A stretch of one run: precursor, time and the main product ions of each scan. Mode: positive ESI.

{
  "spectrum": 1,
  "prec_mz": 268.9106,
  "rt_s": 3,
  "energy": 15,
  "data": [[150.9154, 100], [132.9058, 90], [208.8858, 80], [193.8341, 49], [184.9450, 44], [162.8614, 43], [166.9362, 42], [209.9385, 41], [170.9583, 37], [243.2015, 36], [228.8955, 34], [241.0455, 34], [201.8697, 33], [208.8285, 33], [217.9522, 33], [151.9222, 31], [168.8898, 31], [168.9267, 30], [261.1749, 30], [169.8684, 29], [170.8667, 29], [189.8775, 27], [160.0759, 26], [192.9123, 24], [210.8796, 24], [198.1237, 23], [210.8864, 23], [228.8222, 22], [140.8719, 21], [174.9042, 20], [228.0453, 20], [126.0712, 19], [192.8761, 19], [104.8971, 17], [111.0325, 17], [150.1023, 17]]
}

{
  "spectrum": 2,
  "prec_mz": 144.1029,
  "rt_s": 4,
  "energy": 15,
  "data": [[144.1040, 100], [118.0641, 8], [107.1382, 7]]
}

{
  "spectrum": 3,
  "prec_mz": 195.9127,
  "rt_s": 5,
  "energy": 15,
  "data": [[169.1825, 100], [120.9540, 68], [153.9113, 58], [138.9677, 56], [194.0955, 54], [155.0618, 52], [156.9795, 52], [158.9545, 48], [133.9157, 46], [138.0650, 42], [121.9545, 39], [122.9509, 39], [136.0487, 32]]
}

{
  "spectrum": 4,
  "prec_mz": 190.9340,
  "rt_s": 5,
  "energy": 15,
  "data": [[135.0446, 100], [107.0488, 80], [136.0524, 77], [152.9045, 75], [134.8946, 65], [168.9296, 44], [146.0647, 39], [112.1486, 37]]
}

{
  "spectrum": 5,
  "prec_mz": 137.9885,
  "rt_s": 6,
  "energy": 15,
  "data": [[112.4396, 100]]
}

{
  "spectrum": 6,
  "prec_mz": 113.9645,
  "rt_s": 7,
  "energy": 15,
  "data": [[100.9412, 100], [112.3565, 100]]
}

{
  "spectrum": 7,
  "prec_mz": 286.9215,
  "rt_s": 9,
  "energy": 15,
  "data": [[209.8728, 100], [210.8826, 26], [211.8760, 16], [227.8846, 14], [192.8740, 14], [164.9256, 10], [189.8606, 10], [194.8754, 10], [210.2426, 9], [210.8768, 8], [212.8783, 8], [250.8962, 8], [268.9231, 7], [172.8609, 7], [144.1020, 6], [105.9836, 6], [193.8707, 6], [132.9061, 6], [228.8800, 5], [273.9461, 5], [152.0812, 5], [211.8805, 5], [206.8750, 5], [113.9090, 5], [227.8911, 5], [158.8884, 5], [228.8956, 5], [230.8248, 5], [247.8763, 4]]
}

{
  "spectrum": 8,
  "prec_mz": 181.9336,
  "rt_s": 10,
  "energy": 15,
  "data": [[166.0055, 100], [106.1153, 51], [168.9319, 44], [102.9563, 33], [170.0093, 33]]
}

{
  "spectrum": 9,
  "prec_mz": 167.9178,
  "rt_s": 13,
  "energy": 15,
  "data": [[141.9675, 100]]
}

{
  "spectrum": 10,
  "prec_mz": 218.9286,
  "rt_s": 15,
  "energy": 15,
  "data": [[201.9331, 100], [133.9143, 86], [137.1539, 84], [101.0958, 82], [205.0886, 67], [136.9315, 65], [136.0188, 59], [176.8970, 59], [183.9765, 57], [150.1602, 51], [205.0275, 45], [132.9047, 43], [162.0000, 43], [154.9906, 41], [170.9257, 39], [177.1667, 39], [126.9080, 37], [128.1125, 35], [144.8816, 33], [193.9182, 33], [207.1108, 27]]
}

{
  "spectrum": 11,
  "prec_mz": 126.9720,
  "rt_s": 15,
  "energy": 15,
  "data": [[119.4442, 100], [119.6740, 62], [106.1710, 46]]
}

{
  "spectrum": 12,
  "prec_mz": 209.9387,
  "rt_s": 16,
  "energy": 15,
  "data": [[149.9076, 100], [132.9035, 35], [150.9142, 28], [122.9698, 18], [156.9654, 16], [152.9097, 13], [133.9038, 12], [191.9430, 12], [190.9301, 11], [134.9105, 10], [153.1342, 9], [169.9305, 9], [151.1836, 8], [151.9222, 8], [151.9162, 7], [167.9213, 6]]
}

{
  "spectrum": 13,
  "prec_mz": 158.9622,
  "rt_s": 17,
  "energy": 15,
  "data": [[117.0711, 100], [124.6181, 87], [138.5071, 60]]
}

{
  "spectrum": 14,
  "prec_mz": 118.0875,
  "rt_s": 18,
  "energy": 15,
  "data": [[108.8720, 100], [103.1170, 81], [116.1652, 67]]
}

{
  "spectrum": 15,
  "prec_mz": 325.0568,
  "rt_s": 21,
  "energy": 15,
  "data": [[209.8738, 100], [245.8920, 25], [227.8860, 21], [227.8786, 20], [192.8715, 14], [282.9266, 12], [218.8438, 12], [182.0574, 9], [184.9464, 9], [242.8442, 8], [134.8999, 7], [210.8690, 7], [207.8849, 6], [307.8720, 6], [182.0805, 6], [249.8308, 6], [287.9075, 6], [247.1404, 6], [213.9559, 5], [174.8760, 5], [181.0777, 5], [192.8914, 5], [168.9267, 4], [236.8391, 4], [249.8382, 4], [169.9780, 4], [200.8369, 4], [206.8198, 4], [209.9194, 4]]
}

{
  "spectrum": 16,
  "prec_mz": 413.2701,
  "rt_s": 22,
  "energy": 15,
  "data": [[265.8103, 100], [311.7573, 75], [353.7628, 75], [264.8029, 68], [249.8372, 66], [246.8347, 62], [306.8075, 62], [156.0266, 55], [327.3177, 55], [325.7567, 49], [355.7995, 47], [248.8262, 43], [355.7636, 43], [360.8125, 43], [266.3164, 42], [301.1445, 40], [396.8498, 40], [413.2740, 40], [292.8405, 38], [352.7608, 38], [277.7638, 36], [301.1346, 36], [301.8076, 36], [371.7849, 36], [231.8278, 34], [302.1484, 34], [355.8215, 34], [271.7755, 30], [298.8287, 30], [267.8450, 28], [274.8504, 28], [326.8084, 28], [266.7930, 26], [311.8402, 26]]
}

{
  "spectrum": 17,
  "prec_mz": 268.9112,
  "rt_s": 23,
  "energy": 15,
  "data": [[132.9058, 100], [192.8700, 47], [155.0096, 40], [210.8801, 39], [250.8131, 29], [124.1668, 27], [153.9156, 24], [107.0872, 23], [123.0236, 23], [222.1119, 21], [240.8826, 19], [145.1361, 19], [194.8640, 18], [112.8626, 18], [168.9551, 18], [263.8329, 16], [144.8875, 15], [259.1604, 15], [152.0622, 15], [151.9142, 14], [201.0902, 14], [207.1044, 14], [233.0863, 14], [240.9062, 14], [183.8281, 13], [191.9304, 13], [149.9058, 13], [112.0124, 12], [175.9550, 12], [186.8785, 12], [235.9187, 12], [151.0432, 10], [210.8864, 10], [150.9162, 10], [164.9233, 10], [228.8884, 10]]
}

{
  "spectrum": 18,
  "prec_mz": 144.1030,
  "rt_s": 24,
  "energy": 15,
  "data": [[144.1016, 100], [138.0153, 8]]
}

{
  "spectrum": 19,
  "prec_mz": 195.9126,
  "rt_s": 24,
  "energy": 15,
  "data": [[120.9548, 100], [156.9769, 89], [172.8667, 79], [158.9683, 64], [118.9206, 62], [135.0438, 59], [133.9112, 49], [132.9032, 40], [165.9770, 40], [136.9323, 32]]
}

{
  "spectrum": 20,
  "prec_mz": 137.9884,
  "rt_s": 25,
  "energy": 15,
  "data": [[138.0884, 100]]
}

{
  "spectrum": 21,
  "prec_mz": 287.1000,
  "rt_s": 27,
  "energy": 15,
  "data": [[209.8758, 100], [210.8760, 19], [211.8689, 17], [227.8809, 13], [133.9070, 11], [227.8881, 11], [211.8733, 10], [229.8748, 9], [190.9380, 9], [212.8738, 9], [250.9005, 8], [210.8708, 6], [228.8920, 6], [157.8997, 5], [200.9236, 5], [197.8860, 5], [150.9133, 5], [114.9607, 5], [166.9915, 5], [228.1601, 5], [130.9773, 5], [230.8720, 4], [210.0169, 4]]
}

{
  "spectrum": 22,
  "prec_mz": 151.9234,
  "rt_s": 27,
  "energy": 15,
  "data": [[131.6053, 100]]
}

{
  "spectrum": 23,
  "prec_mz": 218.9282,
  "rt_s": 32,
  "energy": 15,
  "data": [[118.9209, 100], [189.0534, 65], [140.9206, 61], [144.9853, 51], [150.9285, 49], [136.9329, 46], [169.9396, 42], [110.9613, 41], [180.0273, 38], [154.9691, 35], [184.9595, 35], [123.9320, 35], [109.9663, 34], [118.9653, 34], [186.9409, 33], [113.1359, 29], [151.9218, 29], [177.0322, 29], [165.9630, 27], [173.8967, 27], [212.8366, 27], [156.9111, 27], [116.9298, 26], [174.8966, 25], [196.8778, 25], [114.9180, 24], [182.9579, 23], [100.9581, 22], [142.0693, 22], [159.0233, 22], [170.9365, 22], [183.9660, 21], [131.9188, 20], [133.8891, 20], [139.0746, 20], [112.9572, 19]]
}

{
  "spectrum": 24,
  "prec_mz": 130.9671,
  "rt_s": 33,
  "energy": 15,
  "data": [[112.9237, 100]]
}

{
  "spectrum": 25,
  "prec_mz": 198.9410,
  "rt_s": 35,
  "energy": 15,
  "data": [[140.9185, 100], [142.9553, 53], [158.9278, 27], [136.9836, 23], [102.9359, 15], [109.9925, 14], [139.0298, 14], [179.9851, 13], [112.9271, 13], [114.9572, 13], [170.8859, 13], [100.9777, 12], [124.9389, 11], [112.9392, 10], [120.9532, 9], [175.8931, 9], [110.0714, 8], [117.0708, 8], [159.9454, 8], [100.0750, 7], [130.9319, 7], [186.9064, 7]]
}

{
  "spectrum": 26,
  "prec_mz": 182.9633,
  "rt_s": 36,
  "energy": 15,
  "data": [[161.9580, 100], [170.0792, 15], [140.0224, 9], [133.0443, 9], [126.0946, 8], [138.9603, 8], [145.9877, 4], [108.9455, 4]]
}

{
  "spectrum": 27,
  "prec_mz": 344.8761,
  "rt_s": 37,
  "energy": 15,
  "data": [[164.9221, 100], [161.8987, 30], [236.1164, 28], [139.0532, 27], [311.2321, 22], [192.8800, 21], [170.9725, 20], [199.1457, 20], [278.1436, 19], [306.0112, 19], [105.9578, 18], [191.0733, 17], [212.8434, 17], [164.0526, 16], [220.8792, 16], [135.0276, 15], [180.9019, 14], [249.9796, 14], [299.1143, 14]]
}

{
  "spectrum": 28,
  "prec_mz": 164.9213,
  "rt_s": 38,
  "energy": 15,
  "data": [[102.8868, 100], [140.8694, 74], [148.0147, 55], [137.0475, 52], [161.1195, 48], [113.0695, 40], [125.9867, 40], [121.0921, 38], [104.8570, 36], [108.1166, 34], [128.8959, 33], [145.0333, 29], [109.0799, 28], [135.1105, 28], [107.0262, 26], [145.0553, 26], [160.8944, 26]]
}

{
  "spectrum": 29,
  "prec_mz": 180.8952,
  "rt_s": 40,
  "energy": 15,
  "data": [[102.3537, 100], [171.3081, 79]]
}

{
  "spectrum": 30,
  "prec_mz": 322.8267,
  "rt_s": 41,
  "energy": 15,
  "data": [[120.0031, 100], [202.8864, 88], [180.9045, 70], [214.0593, 69], [196.8767, 68], [191.0794, 66], [200.0368, 57], [162.1132, 51], [164.9277, 39], [182.0811, 36], [180.8979, 36], [233.0889, 34], [250.0627, 34], [121.0777, 32], [171.0668, 31], [124.9382, 29], [126.0235, 29], [181.1253, 29], [227.0509, 27], [190.1150, 26], [218.8605, 25], [311.0762, 25], [175.0026, 23], [185.0639, 23], [182.0589, 21], [248.0020, 21], [183.0773, 19], [191.0400, 19], [220.8617, 19], [198.8673, 18], [221.0870, 18], [214.0531, 12]]
}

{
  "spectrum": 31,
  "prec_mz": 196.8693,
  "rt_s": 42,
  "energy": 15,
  "data": [[152.0113, 100], [136.9298, 99], [107.0872, 95], [111.0680, 90], [152.0192, 90]]
}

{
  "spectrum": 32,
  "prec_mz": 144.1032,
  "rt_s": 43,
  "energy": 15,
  "data": [[144.1029, 100], [102.0559, 2]]
}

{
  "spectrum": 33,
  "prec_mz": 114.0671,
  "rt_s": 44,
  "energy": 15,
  "data": [[114.0684, 100]]
}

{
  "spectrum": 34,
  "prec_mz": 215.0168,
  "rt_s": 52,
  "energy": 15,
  "data": [[139.0036, 100], [118.9213, 25], [158.0847, 19], [137.9034, 14], [116.0698, 11], [158.0902, 11], [144.1057, 10], [136.9324, 9], [112.0756, 8], [136.8938, 8], [197.0915, 8], [169.0775, 7], [169.0945, 7], [156.0663, 6], [125.9548, 5], [102.9119, 5], [120.1541, 5], [108.9982, 4]]
}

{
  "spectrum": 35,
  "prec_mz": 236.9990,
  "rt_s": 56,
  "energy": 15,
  "data": [[109.0754, 100], [194.1234, 93], [128.1100, 85], [196.0966, 81], [136.9313, 77], [132.0419, 75], [118.9241, 71], [236.9973, 71], [132.9911, 70], [168.1034, 65], [197.1417, 65], [207.0636, 61], [179.0806, 55], [124.9927, 55], [137.0705, 55], [160.0531, 53], [222.0939, 53], [180.1369, 51], [128.9700, 49], [136.8915, 47], [151.0375, 47], [140.0062, 45], [182.0860, 45], [118.0641, 43], [169.0082, 43], [124.0153, 39], [184.0120, 39], [128.0182, 37], [181.9980, 37], [132.9874, 35], [177.9221, 33], [146.1910, 33], [166.9358, 33], [102.9830, 31], [125.9620, 31], [170.1448, 31]]
}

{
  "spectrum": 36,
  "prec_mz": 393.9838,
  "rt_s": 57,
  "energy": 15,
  "data": [[155.9528, 100], [173.9597, 75], [131.9507, 72], [145.9642, 72], [201.9565, 63], [225.9238, 53], [145.9688, 49], [111.9600, 48], [122.0041, 43], [113.9415, 43], [157.9688, 37], [155.9566, 37], [110.9768, 35], [139.9605, 35], [339.8224, 35], [221.0293, 30], [129.9722, 29], [113.9830, 28], [167.9850, 28], [205.0067, 28], [163.9749, 27], [247.0443, 27], [121.8798, 26], [143.0020, 25], [205.0780, 25], [158.9990, 24], [164.9229, 24], [334.8478, 24], [231.0499, 24], [127.9543, 22], [262.0168, 22], [144.0085, 22], [108.9727, 22], [218.0332, 21], [293.0923, 21], [323.1783, 21]]
}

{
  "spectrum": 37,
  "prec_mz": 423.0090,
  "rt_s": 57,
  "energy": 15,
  "data": [[124.9927, 100], [118.9227, 18], [168.9808, 16], [164.9201, 15], [140.9868, 13], [318.0739, 13], [106.9805, 11], [190.9868, 11], [195.0380, 10], [233.0676, 9], [213.0596, 9], [186.9946, 8], [383.0367, 8], [319.9138, 7], [154.0533, 7], [373.3306, 7], [123.9612, 7], [179.9445, 6], [142.0327, 6], [170.0107, 6], [211.0769, 6], [151.0158, 6], [180.0431, 6], [206.9846, 6], [125.1344, 6], [170.9433, 6], [110.9779, 5], [184.9213, 5], [201.9940, 5], [241.0119, 5], [243.0449, 5], [207.9610, 5], [272.8258, 5], [185.0109, 5], [231.0829, 5], [387.0811, 5]]
}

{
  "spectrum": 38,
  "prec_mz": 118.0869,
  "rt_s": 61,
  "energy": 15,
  "data": [[118.0879, 100]]
}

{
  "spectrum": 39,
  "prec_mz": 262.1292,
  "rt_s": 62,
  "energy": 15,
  "data": [[136.0760, 100], [130.0510, 56], [262.1317, 41], [215.1399, 41], [164.9244, 40], [123.0439, 33], [138.0595, 32], [174.0181, 25], [128.0038, 25], [216.0326, 22], [247.9757, 19], [215.1321, 19], [113.9402, 19], [160.0715, 19], [180.9546, 18], [125.8985, 18], [185.0630, 17], [260.0025, 17], [133.9062, 16], [161.9362, 16], [144.1006, 15], [115.9656, 14], [182.0022, 14], [147.0433, 13], [209.0025, 13], [202.0457, 13], [152.1083, 12], [155.9517, 12], [114.1138, 12], [158.9823, 11], [100.0991, 11], [106.9467, 10], [153.0220, 10], [174.9896, 10], [247.0888, 10], [124.0079, 9]]
}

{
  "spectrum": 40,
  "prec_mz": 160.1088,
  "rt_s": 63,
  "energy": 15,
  "data": [[100.0758, 100], [160.1110, 73], [144.0602, 27], [142.0666, 24], [138.1679, 19], [152.9423, 15], [101.0633, 13], [101.0810, 13], [115.1544, 13], [118.1137, 13], [148.1236, 13], [118.0428, 13], [146.9928, 12], [114.8620, 9], [145.0469, 9]]
}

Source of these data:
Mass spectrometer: Waters SYNAPT G2-S
